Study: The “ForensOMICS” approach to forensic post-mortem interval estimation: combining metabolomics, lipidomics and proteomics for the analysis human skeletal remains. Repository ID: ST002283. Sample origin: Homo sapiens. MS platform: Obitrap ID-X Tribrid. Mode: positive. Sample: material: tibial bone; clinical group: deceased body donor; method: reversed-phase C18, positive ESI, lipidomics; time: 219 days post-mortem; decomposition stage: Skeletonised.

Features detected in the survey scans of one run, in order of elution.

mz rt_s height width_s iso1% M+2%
705.5139 334 2.1e5 10 - -
463.3427 334 1.9e5 5 - -
671.4633 334 1.7e5 4 - -
773.6157 334 3.1e5 16 - -
906.7520 335 2.2e5 5 - -
504.4407 335 4.8e5 6 48 -
364.3420 338 8.1e5 2 - -
705.0113 338 7.7e5 2 - -
749.0371 338 7.6e5 2 - -
901.6234 338 7.1e5 6 120 -
858.6008 338 6.3e5 11 - -
673.4942 338 6.2e5 2 - -
682.9983 338 6.1e5 10 - -
466.3737 338 6.0e5 2 - -
524.3745 338 5.9e5 3 - -
480.3894 338 5.9e5 2 - -
865.5943 338 5.8e5 2 102 -
554.4619 338 5.7e5 8 47 -
597.7506 338 5.7e5 2 - -
583.4098 338 5.5e5 2 - -
793.0625 338 5.4e5 2 - -
568.4000 338 5.3e5 6 - -
946.1513 338 5.2e5 2 - -
554.0589 338 5.2e5 4 - -
636.4454 338 4.9e5 8 - -
760.5771 338 4.7e5 5 - -
905.6942 338 4.6e5 6 - -
923.6363 338 4.6e5 6 - -
422.3480 338 4.4e5 6 - -
536.4028 338 4.3e5 3 - -
817.6430 338 4.2e5 2 - -
1053.7686 338 4.2e5 2 - -
598.4879 338 4.1e5 4 - -
436.3992 338 3.9e5 6 - -
1009.7418 338 3.9e5 2 - -
572.4625 338 3.9e5 2 - -
514.3914 338 3.9e5 4 - -
660.5157 338 3.9e5 2 - -
664.4624 338 3.7e5 6 33 -
607.4572 338 3.7e5 4 - -
